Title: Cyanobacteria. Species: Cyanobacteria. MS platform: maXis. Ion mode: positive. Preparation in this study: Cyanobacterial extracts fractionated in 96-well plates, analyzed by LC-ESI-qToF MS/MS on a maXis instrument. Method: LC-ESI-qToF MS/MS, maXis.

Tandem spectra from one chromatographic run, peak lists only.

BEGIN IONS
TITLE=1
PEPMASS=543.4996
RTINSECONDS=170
204.767 8
248.126 9
300.286 8
305.167 18
310.674 7
349.172 8
393.207 86
394.215 18
395.214 9
399.016 7
423.213 9
437.236 100
438.236 27
439.253 8
486.167 8
498.494 10
511.243 25
541.257 8
END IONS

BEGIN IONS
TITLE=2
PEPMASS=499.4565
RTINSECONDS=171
219.136 3
349.179 17
350.185 4
393.209 100
394.213 25
395.212 5
467.227 8
END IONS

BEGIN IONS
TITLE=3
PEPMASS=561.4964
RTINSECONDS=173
149.132 17
196.913 15
221.141 25
300.286 15
305.158 19
349.181 100
350.186 19
351.192 21
378.070 16
385.194 15
405.150 16
486.049 15
488.293 16
524.873 16
536.668 18
550.199 17
559.247 42
559.306 22
END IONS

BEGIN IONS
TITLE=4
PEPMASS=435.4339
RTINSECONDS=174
128.950 40
160.046 50
177.113 44
191.099 47
223.134 39
241.015 37
295.020 41
295.188 41
330.980 40
335.142 40
337.079 43
337.247 53
363.775 45
396.178 44
396.250 97
396.737 49
399.217 50
419.203 100
END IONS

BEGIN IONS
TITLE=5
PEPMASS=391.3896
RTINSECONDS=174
129.050 40
197.014 45
201.109 69
209.161 42
219.066 44
222.039 41
235.087 47
236.157 47
242.163 42
245.139 80
248.111 43
251.097 42
345.327 43
353.114 40
369.930 40
373.182 100
389.187 45
389.257 42
END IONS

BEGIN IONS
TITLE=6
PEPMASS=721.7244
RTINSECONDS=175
187.069 43
204.098 90
231.130 52
328.188 91
382.715 37
469.262 39
500.354 44
511.350 46
533.824 55
537.379 38
568.404 39
591.367 37
712.415 66
712.920 68
714.470 41
718.398 100
718.906 40
719.401 59
END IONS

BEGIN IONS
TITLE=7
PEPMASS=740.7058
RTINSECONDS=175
158.968 56
461.224 55
522.278 55
525.307 52
556.768 53
668.348 68
679.267 72
703.903 100
704.372 61
709.382 61
712.146 54
718.390 100
720.444 56
726.883 52
731.906 75
732.436 60
737.396 69
738.961 52
END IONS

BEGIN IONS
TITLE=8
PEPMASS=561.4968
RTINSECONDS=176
97.970 5
123.045 4
245.095 4
305.156 8
317.147 4
348.793 4
349.182 100
349.230 10
350.185 16
351.180 6
387.157 4
467.876 4
474.190 4
491.562 4
511.097 4
529.264 4
529.484 4
559.257 5
END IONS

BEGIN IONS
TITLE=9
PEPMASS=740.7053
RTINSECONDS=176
658.875 37
668.370 39
677.344 48
681.877 52
696.880 37
703.889 46
704.384 55
704.888 36
707.393 35
707.890 37
709.358 35
718.388 83
718.895 74
719.384 56
721.403 55
722.396 41
731.399 100
737.380 65
END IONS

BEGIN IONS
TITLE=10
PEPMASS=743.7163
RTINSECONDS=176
518.275 8
631.347 6
637.331 7
667.869 7
673.894 7
697.897 7
704.395 10
707.910 9
718.389 9
718.888 10
721.901 9
722.398 6
731.397 10
739.864 7
740.405 92
740.905 100
741.403 43
741.907 14
END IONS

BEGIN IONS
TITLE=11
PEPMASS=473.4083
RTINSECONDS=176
119.087 11
183.076 10
197.238 10
204.064 10
234.088 8
235.130 9
253.138 9
260.739 10
260.880 9
261.128 100
262.130 26
265.072 9
334.138 8
340.078 9
371.233 9
381.687 9
425.205 9
433.182 8
END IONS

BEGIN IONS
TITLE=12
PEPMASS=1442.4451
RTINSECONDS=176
195.147 33
226.958 32
256.162 49
385.246 100
428.218 34
719.888 32
720.374 52
741.419 33
828.452 35
909.575 38
955.594 45
1051.265 32
1332.822 33
1335.974 34
1423.849 93
1424.838 93
1425.847 49
1426.871 37
END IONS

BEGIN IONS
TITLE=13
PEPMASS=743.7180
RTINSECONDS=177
673.339 6
695.391 7
704.379 5
704.884 7
705.384 5
706.909 8
707.889 9
718.387 5
718.892 9
729.404 5
731.895 5
732.411 5
733.429 6
733.904 8
740.402 100
740.904 96
741.407 44
741.907 15
END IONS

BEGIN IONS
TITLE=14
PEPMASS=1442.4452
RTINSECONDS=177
499.353 22
598.352 30
615.367 22
616.376 22
726.373 27
726.885 38
740.897 23
1083.662 33
1210.775 30
1211.776 23
1314.764 24
1397.825 29
1406.820 35
1423.843 53
1424.845 100
1425.863 25
1436.804 26
1437.804 22
END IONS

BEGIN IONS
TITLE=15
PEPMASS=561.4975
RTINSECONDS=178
147.074 7
177.028 7
205.034 7
221.135 8
301.215 7
305.157 14
327.795 7
349.181 100
350.185 16
400.177 8
404.840 7
439.236 7
445.199 9
469.237 7
481.235 7
529.246 10
558.286 10
559.305 10
END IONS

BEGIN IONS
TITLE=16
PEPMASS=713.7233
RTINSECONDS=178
159.076 46
204.096 47
258.150 42
271.193 47
284.152 40
328.181 46
342.199 41
385.243 68
488.283 53
606.903 41
615.369 61
700.437 48
704.420 100
705.419 62
705.904 46
710.400 84
710.900 57
711.385 77
END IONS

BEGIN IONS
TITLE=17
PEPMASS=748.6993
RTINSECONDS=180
489.758 18
582.271 17
586.822 17
598.802 25
599.306 25
600.284 25
672.348 16
702.883 20
703.391 24
712.870 26
716.365 20
726.361 18
733.936 20
734.019 17
740.714 18
744.415 100
744.917 30
745.412 38
END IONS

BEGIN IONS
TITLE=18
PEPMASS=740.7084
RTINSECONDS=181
591.811 42
681.887 40
695.377 42
703.899 74
704.385 95
704.890 74
706.900 97
707.391 51
718.393 100
718.894 82
719.394 43
731.395 84
731.898 47
732.409 57
732.919 57
733.418 58
736.414 48
737.397 41
END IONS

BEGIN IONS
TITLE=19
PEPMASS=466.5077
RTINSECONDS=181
105.067 8
143.079 7
159.115 7
171.114 9
183.114 10
209.130 13
225.161 11
227.143 18
228.146 7
241.190 9
295.242 9
319.241 15
337.248 35
412.283 100
413.289 39
430.294 81
431.297 33
448.309 23
END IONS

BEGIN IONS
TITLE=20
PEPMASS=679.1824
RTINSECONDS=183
199.145 33
204.102 27
227.136 29
286.180 29
302.165 25
328.191 24
431.247 31
432.246 24
437.230 50
469.294 26
554.349 28
558.335 25
563.358 60
563.863 71
564.361 30
670.395 24
671.439 43
677.351 100
END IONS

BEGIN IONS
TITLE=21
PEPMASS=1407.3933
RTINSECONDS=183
207.134 40
256.161 36
349.146 38
600.308 36
613.297 41
711.896 51
712.382 50
725.889 38
732.406 47
733.388 74
1069.620 47
1321.667 34
1346.166 36
1396.789 34
1403.802 67
1403.824 100
1404.802 59
1405.838 54
END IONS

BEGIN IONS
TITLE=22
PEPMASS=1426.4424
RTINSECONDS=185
385.240 18
596.398 19
615.368 23
705.375 15
711.880 51
712.402 21
732.398 20
733.405 23
733.911 20
740.399 69
740.903 100
741.406 22
1406.817 21
1407.821 20
1408.835 26
1409.808 52
1422.813 18
1423.807 15
END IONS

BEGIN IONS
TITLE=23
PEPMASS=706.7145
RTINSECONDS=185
100.112 9
199.147 9
216.097 9
240.130 8
272.201 8
499.344 11
524.807 11
582.336 10
590.858 8
666.370 9
669.350 9
675.862 9
689.877 8
696.422 9
702.911 8
703.907 100
704.407 66
704.907 38
END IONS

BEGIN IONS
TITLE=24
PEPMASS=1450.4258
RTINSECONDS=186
725.898 18
732.407 55
732.910 36
733.400 34
733.893 42
740.407 35
740.903 39
741.404 27
741.913 10
742.406 12
1423.830 11
1441.850 38
1442.851 26
1443.849 12
1444.860 20
1445.845 12
1447.845 100
1448.844 87
END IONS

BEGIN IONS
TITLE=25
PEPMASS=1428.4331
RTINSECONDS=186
615.368 15
710.394 14
711.893 26
712.392 12
732.399 18
733.405 14
740.400 68
740.906 100
741.400 36
741.917 23
1406.813 14
1407.859 20
1408.848 30
1409.824 26
1410.848 21
1411.850 18
1425.861 94
1426.867 74
END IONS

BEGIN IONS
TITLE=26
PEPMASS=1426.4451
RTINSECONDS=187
385.243 25
486.289 25
615.367 45
616.374 29
711.894 38
712.388 35
733.886 21
740.404 100
740.901 72
741.392 36
827.529 21
1083.668 25
1390.841 27
1407.840 73
1408.841 71
1409.856 44
1410.845 29
1424.833 25
END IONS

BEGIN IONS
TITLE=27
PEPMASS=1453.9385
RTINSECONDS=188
732.406 32
732.905 29
733.405 24
733.907 7
740.403 100
740.902 78
741.405 17
741.905 9
1423.850 8
1424.843 7
1441.850 47
1442.859 32
1443.860 13
1447.849 10
1448.851 31
1449.844 33
1450.840 27
1451.851 11
END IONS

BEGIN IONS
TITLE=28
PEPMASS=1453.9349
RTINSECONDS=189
732.405 81
732.905 44
733.401 18
740.401 100
740.900 57
741.394 30
741.899 14
742.416 8
1407.819 9
1424.831 9
1441.865 56
1442.857 56
1443.859 11
1447.840 20
1448.838 47
1449.849 64
1450.832 38
1451.839 19
END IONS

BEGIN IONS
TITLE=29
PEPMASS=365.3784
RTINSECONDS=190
167.082 22
195.097 22
213.102 25
229.091 22
235.084 22
244.102 35
245.086 26
251.172 26
263.131 26
266.155 26
276.181 39
295.150 26
308.105 27
317.151 25
331.176 23
363.175 24
363.211 100
363.274 27
END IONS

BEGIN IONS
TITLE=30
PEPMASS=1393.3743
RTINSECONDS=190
651.844 22
670.494 19
697.388 20
704.403 17
704.899 39
705.382 46
705.902 35
711.892 25
712.394 18
730.384 20
831.491 18
1041.679 24
1282.800 19
1327.795 18
1387.826 29
1389.809 25
1390.811 49
1391.823 100
END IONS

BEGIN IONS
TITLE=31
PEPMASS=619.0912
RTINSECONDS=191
167.077 44
215.099 100
221.120 34
350.203 36
381.225 40
423.198 61
474.775 39
484.103 39
552.835 36
567.334 37
568.325 45
607.335 43
610.328 64
610.827 90
611.314 42
615.823 55
616.839 41
617.216 40
END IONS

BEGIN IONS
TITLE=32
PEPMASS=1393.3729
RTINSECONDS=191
697.891 24
703.898 30
704.401 27
704.895 46
705.383 65
711.889 60
712.399 34
712.893 25
713.386 30
1028.639 20
1232.029 25
1314.893 19
1370.904 20
1379.836 19
1387.844 49
1388.840 60
1390.817 71
1391.815 100
END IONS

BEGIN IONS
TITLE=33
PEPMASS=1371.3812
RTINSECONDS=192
543.351 40
674.371 40
699.445 57
775.427 41
776.433 48
940.559 46
1026.646 67
1258.720 54
1279.753 39
1327.794 39
1334.773 40
1351.815 45
1352.807 100
1353.814 83
1354.828 64
1355.810 58
1368.842 93
1369.834 63
END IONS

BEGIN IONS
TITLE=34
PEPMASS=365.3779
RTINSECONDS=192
101.056 72
148.062 72
168.939 91
176.103 81
219.128 83
229.088 94
240.130 100
241.297 76
247.102 76
263.148 100
277.156 91
283.139 98
290.190 89
323.190 72
341.663 91
343.234 91
345.154 70
363.168 80
END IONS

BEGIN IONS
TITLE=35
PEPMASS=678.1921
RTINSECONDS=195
171.071 51
188.107 34
199.144 50
265.140 36
329.178 38
358.157 34
385.862 37
404.768 34
431.250 85
457.803 39
522.437 41
562.354 34
564.844 50
570.362 50
597.394 42
668.906 94
669.408 100
669.912 48
END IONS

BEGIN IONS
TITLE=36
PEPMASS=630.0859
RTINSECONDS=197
186.087 7
300.166 8
398.702 6
427.235 7
479.300 7
552.130 8
553.215 7
556.293 9
567.302 10
608.798 10
617.342 7
618.326 16
619.838 8
626.339 14
626.819 96
627.320 100
627.818 54
628.321 19
END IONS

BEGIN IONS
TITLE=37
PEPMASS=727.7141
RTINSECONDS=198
100.108 15
204.100 21
320.119 14
342.078 11
488.800 12
547.281 14
555.806 13
622.325 14
688.900 12
702.905 28
703.404 16
705.391 13
710.399 12
715.408 15
724.409 100
724.912 96
725.409 41
725.903 19
END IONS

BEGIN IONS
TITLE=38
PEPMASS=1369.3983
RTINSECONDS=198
345.215 56
580.406 67
718.400 55
725.496 52
741.397 56
940.555 60
1031.233 58
1032.121 54
1137.973 55
1202.863 61
1237.689 61
1279.726 57
1324.095 54
1351.809 85
1351.866 100
1352.815 53
1366.841 81
1367.807 90
END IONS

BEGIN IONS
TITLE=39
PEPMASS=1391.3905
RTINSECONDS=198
199.140 39
281.935 38
445.242 37
583.397 39
627.324 43
704.404 70
711.898 36
712.434 49
740.417 39
742.438 40
1043.294 48
1088.605 46
1279.804 37
1385.827 62
1386.826 100
1387.826 41
1388.874 57
1389.851 64
END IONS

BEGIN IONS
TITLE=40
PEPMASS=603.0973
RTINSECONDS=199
157.130 67
197.089 54
199.178 48
215.102 100
216.108 39
249.160 36
261.159 46
281.111 37
284.118 39
300.195 38
362.166 56
378.166 63
397.242 45
496.314 47
550.832 38
598.848 62
600.839 55
601.339 60
END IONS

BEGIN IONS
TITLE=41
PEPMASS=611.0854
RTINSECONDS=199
120.078 31
199.141 15
215.100 68
233.164 20
243.164 18
261.155 17
301.193 16
362.169 49
397.240 33
445.214 16
480.278 39
481.285 16
599.835 17
607.366 19
607.849 91
608.344 100
608.847 40
609.345 34
END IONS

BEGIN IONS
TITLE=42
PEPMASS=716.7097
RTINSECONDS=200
169.066 22
210.166 21
239.147 26
496.234 20
604.343 20
673.367 21
676.857 35
678.391 35
679.867 21
694.900 31
696.894 30
704.921 43
705.915 27
712.897 53
713.416 66
713.925 77
714.433 28
714.900 100
END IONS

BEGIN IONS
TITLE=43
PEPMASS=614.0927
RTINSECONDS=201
215.102 43
255.165 14
263.106 18
289.083 13
300.191 15
322.171 14
502.263 21
505.293 14
602.332 19
607.838 15
608.347 16
608.855 26
609.347 24
609.839 24
610.833 100
611.338 65
611.831 35
612.333 19
END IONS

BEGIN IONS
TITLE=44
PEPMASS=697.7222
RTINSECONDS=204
188.105 43
199.140 45
242.148 51
320.119 32
462.303 44
589.901 33
596.407 33
601.764 28
628.852 37
629.345 32
629.826 85
630.334 45
648.786 32
649.311 42
651.810 34
693.916 56
694.936 44
695.906 100
END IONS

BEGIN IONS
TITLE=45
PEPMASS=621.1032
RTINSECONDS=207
454.748 4
456.741 4
462.795 4
463.748 5
603.846 6
604.339 6
608.831 7
609.343 8
609.850 8
610.340 4
610.842 6
611.335 3
611.851 4
617.782 4
617.843 72
618.344 100
618.842 75
619.342 39
END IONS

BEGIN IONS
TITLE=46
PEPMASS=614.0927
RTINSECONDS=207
187.099 5
215.102 6
362.170 6
441.254 7
540.307 6
588.836 6
597.337 8
601.840 9
602.333 10
603.351 9
603.838 10
609.337 7
609.854 11
610.361 22
610.835 100
611.337 78
611.836 28
612.335 20
END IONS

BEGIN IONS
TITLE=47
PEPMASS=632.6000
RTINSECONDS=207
184.012 10
275.201 10
336.222 12
342.104 11
542.202 10
583.810 11
589.130 10
592.346 9
605.304 10
609.055 9
614.991 10
621.795 10
628.843 16
628.878 11
629.346 19
629.833 100
630.330 88
630.828 17
END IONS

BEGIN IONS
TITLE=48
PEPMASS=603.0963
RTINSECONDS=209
120.080 22
215.101 55
216.104 36
227.174 26
243.167 23
249.120 22
261.156 20
300.191 29
362.166 54
588.853 22
593.846 56
594.340 73
594.836 23
599.369 91
599.869 100
600.378 31
600.855 41
601.352 21
END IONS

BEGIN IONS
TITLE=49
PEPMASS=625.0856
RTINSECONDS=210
345.199 9
417.767 9
437.237 16
453.719 11
456.206 9
551.290 9
581.122 9
596.816 9
607.820 13
616.822 20
618.303 15
618.343 10
620.843 17
621.352 100
621.851 92
622.350 37
622.841 16
623.341 9
END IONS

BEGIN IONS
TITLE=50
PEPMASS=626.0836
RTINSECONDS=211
215.100 56
383.176 50
425.728 71
437.237 66
459.229 53
463.243 54
502.250 52
513.789 45
545.285 47
558.373 51
590.345 56
603.833 100
608.319 51
616.818 68
622.355 85
622.860 45
623.336 52
624.339 93
END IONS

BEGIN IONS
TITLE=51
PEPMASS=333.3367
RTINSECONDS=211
108.086 46
147.075 46
169.101 68
179.103 55
199.115 64
203.037 63
214.916 46
218.029 55
235.122 46
250.953 55
257.106 47
259.303 62
275.172 47
289.220 55
315.195 100
317.163 47
320.161 49
331.193 58
END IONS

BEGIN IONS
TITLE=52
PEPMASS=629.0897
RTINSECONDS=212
303.251 6
313.672 6
320.117 8
383.192 6
383.675 6
487.259 6
563.156 6
568.251 6
603.847 8
611.336 6
617.338 8
617.824 8
618.346 9
618.837 7
625.829 59
626.329 54
626.825 100
627.325 45
END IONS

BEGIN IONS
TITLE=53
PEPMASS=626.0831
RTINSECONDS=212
197.091 60
305.159 45
365.202 42
397.216 37
462.266 39
513.248 40
525.759 40
536.266 40
590.314 59
604.307 81
606.265 38
607.815 43
608.840 43
615.827 53
616.818 84
617.826 53
622.354 100
622.846 77
END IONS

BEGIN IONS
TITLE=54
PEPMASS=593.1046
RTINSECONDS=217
199.137 78
215.100 100
243.168 79
261.155 46
267.095 42
300.187 62
326.250 38
362.168 72
413.279 42
414.168 47
424.309 40
475.249 70
496.322 43
507.324 61
527.254 41
583.341 49
584.350 40
589.877 40
END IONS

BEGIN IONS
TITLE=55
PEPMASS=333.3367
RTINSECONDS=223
78.937 21
119.949 20
140.143 21
141.023 25
177.132 18
186.803 17
233.110 17
236.127 19
237.134 19
257.981 30
313.017 20
316.189 30
316.281 21
319.297 20
328.810 21
331.183 100
END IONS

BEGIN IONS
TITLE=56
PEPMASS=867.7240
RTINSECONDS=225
437.184 4
453.167 100
454.167 22
455.166 11
456.169 3
END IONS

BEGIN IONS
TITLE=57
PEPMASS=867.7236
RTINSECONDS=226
453.167 100
454.167 37
455.165 16
456.166 5
END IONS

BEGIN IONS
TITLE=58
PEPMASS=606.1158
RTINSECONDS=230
166.040 29
187.106 100
197.090 36
215.101 48
281.110 42
322.177 36
336.161 29
380.726 30
541.257 29
553.316 30
582.326 36
582.361 30
598.869 51
600.848 89
601.346 54
601.842 73
603.350 39
603.863 41
END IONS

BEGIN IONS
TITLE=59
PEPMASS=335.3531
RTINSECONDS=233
143.008 11
149.145 13
154.943 11
167.145 15
197.977 11
212.096 10
248.074 11
254.138 11
255.167 12
257.109 12
275.043 10
277.047 12
289.082 12
294.059 11
301.206 13
315.253 14
333.202 100
333.652 13
END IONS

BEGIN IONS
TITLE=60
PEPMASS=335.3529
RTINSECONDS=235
101.951 14
151.113 14
155.146 16
179.143 16
197.977 17
219.164 14
220.031 16
220.932 17
251.121 14
257.968 20
257.991 16
262.050 14
300.213 15
301.980 17
306.085 14
317.212 14
324.699 19
333.201 100
END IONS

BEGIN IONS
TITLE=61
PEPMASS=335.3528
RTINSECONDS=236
107.145 15
125.997 19
161.096 15
162.940 15
171.112 16
202.069 14
214.918 15
221.145 14
256.156 15
257.973 19
258.017 14
268.118 17
274.156 14
296.062 17
300.058 16
313.140 15
317.206 16
333.201 100
END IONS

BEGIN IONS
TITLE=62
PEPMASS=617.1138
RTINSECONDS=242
186.097 52
227.110 49
318.249 59
375.245 48
423.773 55
428.181 53
437.194 100
451.206 55
515.691 56
519.938 52
524.381 49
525.329 60
552.804 54
558.829 47
560.831 54
608.351 89
609.363 48
613.854 48
END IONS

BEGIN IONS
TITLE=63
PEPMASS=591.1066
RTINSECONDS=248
181.095 37
199.106 100
233.167 24
243.170 34
264.132 32
300.191 35
326.205 25
346.176 32
383.225 46
451.199 27
492.825 25
496.311 30
534.328 45
534.833 59
572.343 35
581.863 53
582.363 39
582.865 33
END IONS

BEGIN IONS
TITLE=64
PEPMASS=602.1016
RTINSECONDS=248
199.108 56
215.100 100
227.137 43
244.133 50
263.166 43
293.133 44
300.191 63
350.877 44
362.175 62
404.752 46
407.833 44
545.329 44
546.305 53
589.357 53
593.344 46
594.853 50
599.366 50
602.106 44
END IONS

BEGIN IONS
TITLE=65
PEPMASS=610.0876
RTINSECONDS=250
129.989 50
217.082 45
246.898 46
343.128 100
344.957 52
400.257 45
421.242 51
423.234 57
478.790 49
511.323 56
533.080 48
539.322 49
548.802 48
580.842 69
594.357 50
599.846 47
600.842 50
601.348 50
END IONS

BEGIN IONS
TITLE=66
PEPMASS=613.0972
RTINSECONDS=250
341.180 13
343.133 14
498.300 15
501.931 15
503.283 12
517.995 13
539.180 16
540.313 12
574.691 12
586.814 16
598.532 13
600.848 26
601.831 13
608.357 13
609.848 94
610.346 100
610.847 58
611.342 25
END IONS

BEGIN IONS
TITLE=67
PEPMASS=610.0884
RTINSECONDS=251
141.104 69
226.948 100
326.133 57
343.132 67
389.706 61
404.732 60
497.305 64
510.787 62
513.156 56
520.802 70
530.473 64
539.318 84
551.120 60
592.409 75
599.846 89
600.848 57
601.856 60
606.875 61
END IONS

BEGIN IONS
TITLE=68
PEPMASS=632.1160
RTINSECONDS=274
226.949 100
265.176 31
301.177 31
378.324 33
408.955 34
414.223 31
441.329 31
448.240 32
494.810 36
505.324 41
506.269 36
539.341 36
572.065 31
619.845 32
623.339 40
623.863 45
624.378 31
629.803 44
END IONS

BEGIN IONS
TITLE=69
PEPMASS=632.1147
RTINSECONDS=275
172.099 71
214.167 72
259.930 63
269.875 76
292.926 67
401.461 68
430.904 58
494.886 58
537.288 61
540.253 61
543.342 78
554.287 67
561.309 61
604.217 100
623.373 63
624.377 62
629.359 62
630.253 67
END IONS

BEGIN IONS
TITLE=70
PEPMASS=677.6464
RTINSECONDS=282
101.002 33
158.991 40
226.953 35
252.086 31
283.210 38
301.205 32
326.939 36
365.102 35
367.272 33
404.909 32
502.815 33
515.317 100
571.767 34
576.965 40
608.284 35
632.349 32
633.250 33
675.350 35
END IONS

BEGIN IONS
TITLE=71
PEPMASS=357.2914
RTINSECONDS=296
103.943 74
104.970 75
135.046 88
142.936 71
156.104 80
158.149 90
221.923 70
247.093 75
249.093 72
251.265 77
257.977 67
279.126 74
307.115 88
314.062 68
325.075 75
332.986 74
335.114 84
347.895 100
END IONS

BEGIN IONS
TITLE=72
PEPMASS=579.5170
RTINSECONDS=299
212.986 8
226.948 15
243.087 10
324.139 10
341.056 11
353.263 100
354.267 29
357.148 9
377.199 10
410.131 10
441.877 10
454.884 11
469.410 9
500.212 9
506.856 10
515.164 9
526.202 10
533.742 10
END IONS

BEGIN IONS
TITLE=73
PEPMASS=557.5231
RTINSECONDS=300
148.977 7
190.995 13
195.142 11
226.949 7
239.233 45
240.235 14
255.321 8
313.273 100
314.275 21
331.281 48
332.284 29
333.295 14
357.183 8
421.880 7
438.524 8
465.253 7
471.154 7
539.297 12
END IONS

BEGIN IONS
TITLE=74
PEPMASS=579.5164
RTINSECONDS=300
263.245 8
279.225 9
285.138 11
305.028 8
312.909 8
335.255 8
340.082 9
341.050 23
353.263 100
354.268 8
366.841 11
371.202 8
395.282 12
449.872 9
472.852 8
536.360 8
544.311 9
561.119 8
END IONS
